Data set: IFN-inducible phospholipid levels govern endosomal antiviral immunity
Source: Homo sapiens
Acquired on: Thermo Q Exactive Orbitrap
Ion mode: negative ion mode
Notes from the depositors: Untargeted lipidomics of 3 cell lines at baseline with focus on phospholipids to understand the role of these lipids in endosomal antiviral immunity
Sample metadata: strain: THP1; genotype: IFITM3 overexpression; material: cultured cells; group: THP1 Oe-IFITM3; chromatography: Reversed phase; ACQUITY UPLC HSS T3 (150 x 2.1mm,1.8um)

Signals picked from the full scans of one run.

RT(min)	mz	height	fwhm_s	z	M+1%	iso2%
7.63	480.3112	2.3e4	5	1	25	-
7.63	622.3375	1.1e4	6	-	-	-
7.63	615.3809	7.4e3	3	-	-	-
7.63	608.3226	7.0e3	7	-	-	-
7.63	295.2655	5.7e3	23	-	-	-
7.63	256.2009	5.0e3	23	-	-	-
7.63	266.1525	4.9e3	16	-	-	-
7.63	386.1512	4.6e3	4	-	-	-
7.64	566.3491	2.7e4	5	1	31	-
7.64	457.3192	1.6e4	5	1	28	-
7.64	557.3227	1.1e4	4	-	-	-
7.64	697.3603	6.9e3	6	-	-	-
7.64	471.3350	6.5e3	5	-	-	-
7.64	158.0900	5.9e3	14	-	-	-
7.64	391.0227	5.5e3	29	-	-	-
7.64	311.1517	5.2e3	10	-	-	-
7.64	437.1094	4.7e3	9	-	-	-
7.64	174.8608	4.4e3	4	-	-	-
7.65	580.3649	2.5e4	5	1	36	-
7.65	255.1612	6.8e3	13	-	-	-
7.65	213.1136	5.7e3	69	-	-	-
7.65	425.1829	5.4e3	26	-	-	-
7.65	271.1928	5.1e3	46	-	-	-
7.65	211.0636	5.1e3	47	-	-	-
7.65	220.9555	4.8e3	161	-	-	-
7.65	195.8553	4.6e3	9	-	-	-
7.66	365.2383	5.6e4	3	1	19	9
7.66	327.1284	3.4e4	4	-	-	-
7.66	309.2062	1.9e4	5	-	-	-
7.66	295.1903	1.5e4	4	-	-	-
7.66	403.1656	4.3e3	3	-	-	-
7.67	422.2696	8.7e3	6	-	-	-
7.67	301.1676	8.5e3	8	-	-	-
7.67	377.1939	4.5e3	3	-	-	-
7.67	196.0253	4.3e3	47	-	-	-
7.69	283.1387	6.6e3	81	-	-	-
7.69	387.0279	6.4e3	37	-	-	-
7.69	489.1927	5.1e3	17	-	-	-
7.70	340.2872	5.9e3	6	-	-	-
7.70	333.2579	5.7e3	4	-	-	-
7.71	436.3451	6.8e4	8	1	30	7
7.71	450.3610	5.7e4	8	1	35	-
7.71	422.3296	4.6e4	8	1	32	-
7.71	255.2232	5.0e3	16	-	-	-
7.72	789.2164	8.4e3	5	1	60	-
7.73	475.3432	1.1e4	11	-	-	-
7.73	577.1682	8.9e3	4	-	-	-
7.73	305.0245	6.0e3	18	-	-	-
7.73	358.9966	5.8e3	34	-	-	-
7.73	255.0888	5.4e3	14	-	-	-
7.73	370.9523	4.7e3	79	-	-	-
7.73	311.1886	4.7e3	16	-	-	-
7.73	526.3078	4.4e3	11	-	-	-
7.73	258.9019	4.3e3	11	-	-	-
7.74	265.2185	8.2e3	22	-	-	-
7.74	373.0121	6.4e3	35	-	-	-
7.74	318.1598	6.0e3	11	-	-	-
7.74	255.1361	5.5e3	12	-	-	-
7.74	157.8716	5.1e3	47	-	-	-
7.74	394.1766	5.0e3	7	-	-	-
7.74	205.9283	4.6e3	17	-	-	-
7.75	519.1517	4.9e3	29	-	-	-
7.75	269.1519	4.4e3	11	-	-	-
7.76	327.2345	4.8e4	4	1	22	-
7.76	511.3064	1.4e4	3	-	-	-
7.76	358.2405	5.0e3	3	-	-	-
7.76	253.1456	4.9e3	64	-	-	-
7.76	416.0240	4.5e3	11	-	-	-
7.78	327.2919	8.8e3	8	-	-	-
7.78	325.1686	7.8e3	6	-	-	-
7.78	593.1626	4.8e3	41	-	-	-
7.79	539.3380	7.3e4	4	1	25	-
7.79	474.3399	2.2e4	11	-	-	-
7.79	255.2199	7.1e3	34	-	-	-
7.79	289.9468	6.3e3	39	-	-	-
7.79	209.1186	4.7e3	43	-	-	-
7.80	302.9644	4.9e3	14	-	-	-
7.80	288.9489	4.5e3	10	-	-	-
7.81	150.0667	1.4e4	5	-	-	-
7.81	311.2243	4.9e3	63	-	-	-
7.82	483.3827	1.4e4	4	1	33	-
7.82	638.1488	1.3e4	3	1	36	-
7.82	735.1370	8.2e3	3	-	-	-
7.82	237.1503	5.8e3	13	-	-	-
7.82	553.1796	5.2e3	21	-	-	-
7.82	391.0226	4.6e3	13	-	-	-
7.82	180.8786	4.4e3	13	-	-	-
7.82	469.3669	1.3e4	3	-	-	-
7.82	229.1815	5.9e3	158	-	-	-
7.82	162.9395	4.4e3	46	-	-	-
7.82	242.1845	4.3e3	11	-	-	-
7.83	478.2961	4.6e4	4	1	33	-
7.83	174.9921	4.5e3	24	-	-	-
7.84	443.3035	2.6e4	5	1	28	-
7.84	599.3833	1.5e4	6	1	41	-
7.84	341.2712	4.7e3	7	-	-	-
7.84	176.9300	4.5e3	21	-	-	-
7.85	154.9469	1.9e4	327	-	-	-
7.86	569.3389	4.8e3	17	-	-	-
7.88	566.3489	9.6e4	4	1	33	6
7.88	580.3647	8.6e4	4	1	34	7
7.88	409.2646	2.9e4	3	-	-	-
7.88	506.3266	9.9e3	5	-	-	-
7.88	846.6262	5.8e3	15	-	-	-
7.88	208.9351	5.2e3	32	-	-	-
7.91	297.0483	4.3e3	2	-	-	-
7.91	303.9625	4.3e3	27	-	-	-
7.92	561.3822	8.1e3	5	-	-	-
7.92	251.1150	5.4e3	15	-	-	-
7.92	437.1092	4.8e3	9	-	-	-
7.92	181.0870	4.4e3	17	-	-	-
7.94	395.2461	6.3e3	3	-	-	-
7.94	461.1602	4.6e3	12	-	-	-
7.95	489.2798	1.6e4	4	-	-	-
7.95	613.3989	1.5e4	5	1	43	-
7.95	325.1678	1.8e4	18	2	48	-
7.98	652.3458	8.1e3	21	-	-	-
7.99	172.9578	1.7e4	299	-	-	-
7.99	325.3127	5.4e3	19	-	-	-
7.99	271.0861	4.3e3	10	-	-	-
8.00	539.3381	3.1e4	4	1	31	-
8.00	585.3439	3.1e4	4	1	26	-
8.00	303.2343	3.0e4	6	1	29	-
8.00	471.3349	9.6e3	7	-	-	-
8.00	371.2818	4.6e3	6	-	-	-
8.01	453.2915	1.9e4	3	-	-	-
8.02	651.3429	2.2e4	21	-	-	-
8.02	255.2232	7.8e3	6	-	-	-
8.02	473.3504	6.6e3	3	-	-	-
8.02	437.2581	6.6e3	3	-	-	-
8.03	457.3193	2.6e4	5	1	33	-
8.03	150.0668	1.4e4	7	-	-	-
8.03	361.2613	7.0e3	5	-	-	-
8.03	339.3283	4.9e3	44	-	-	-
8.03	305.0245	4.6e3	4	-	-	-
8.03	153.0917	4.4e3	10	-	-	-
8.03	284.1961	4.3e3	4	-	-	-
8.04	214.1534	5.0e3	68	-	-	-
8.04	192.9587	4.5e3	19	-	-	-
8.04	1480.9916	4.5e3	14	-	-	-
8.04	237.1867	4.3e3	18	-	-	-
8.06	349.2764	7.9e3	7	-	-	-
8.06	580.3421	6.5e3	4	-	-	-
8.07	497.3177	9.0e3	3	-	-	-
8.07	1165.9911	6.6e3	47	-	-	-
8.07	554.3489	5.0e3	12	-	-	-
8.08	297.0484	8.7e3	3	-	-	-
8.08	506.2909	6.0e3	4	-	-	-
8.08	301.2187	5.1e3	5	-	-	-
8.08	413.1871	4.7e3	12	-	-	-
8.08	158.0900	4.6e3	15	-	-	-
8.08	222.9521	4.6e3	5	-	-	-
8.08	257.2133	4.4e3	33	-	-	-
8.09	487.2878	5.7e3	4	-	-	-
8.09	256.2009	4.6e3	18	-	-	-
8.09	195.8554	4.3e3	15	-	-	-
8.11	541.3436	7.0e3	2	-	-	-
8.11	447.0661	4.4e3	3	-	-	-
8.12	524.3380	2.2e4	6	1	25	-
8.12	538.3540	1.7e4	7	1	38	-
8.12	299.1600	4.5e3	22	-	-	-
8.13	613.3987	2.8e4	5	1	40	-
8.13	341.2712	2.5e4	4	1	24	-
8.13	325.2763	7.4e3	19	-	-	-
8.13	279.1647	5.8e3	18	-	-	-
8.13	355.2295	4.9e3	6	-	-	-
8.14	353.1442	3.1e4	5	1	21	-
8.14	335.2220	2.7e4	4	1	18	-
8.14	338.1968	1.4e4	5	-	-	-
8.14	481.3014	1.2e4	5	-	-	-
8.14	437.2697	1.1e4	18	-	-	-
8.14	503.2998	9.9e3	4	-	-	-
8.14	577.3806	7.5e3	3	-	-	-
8.14	463.2943	7.4e3	3	-	-	-
8.14	276.8554	6.3e3	3	-	-	-
8.14	510.3219	6.2e3	17	-	-	-
8.14	585.3687	5.1e3	6	-	-	-
8.14	1380.9972	5.1e3	22	-	-	-
8.14	302.9643	4.8e3	46	-	-	-
8.14	386.1510	4.6e3	17	-	-	-
8.14	158.9387	4.3e3	19	-	-	-
8.15	321.2059	2.4e4	4	-	-	-
8.15	327.2555	2.0e4	5	1	18	-
8.15	585.4947	1.8e4	3	1	34	-
8.15	403.2094	6.9e3	3	-	-	-
8.15	196.0253	4.7e3	34	-	-	-
8.15	599.3824	4.5e3	6	-	-	-
8.16	299.2242	5.8e3	10	-	-	-
8.16	294.1361	4.5e3	3	-	-	-
8.17	412.3450	5.8e3	9	-	-	-
8.17	417.2250	4.9e3	3	-	-	-
8.17	295.1387	4.8e3	27	-	-	-
8.17	270.0887	4.7e3	10	-	-	-
8.18	457.3193	1.0e5	6	1	30	-
8.18	349.2433	2.9e4	3	-	-	-
8.18	391.2553	1.9e4	3	-	-	-
8.18	385.1732	8.0e3	54	-	-	-
8.18	341.1441	7.0e3	9	-	-	-
8.18	398.3290	4.3e3	4	-	-	-
8.18	296.2608	4.3e3	52	-	-	-
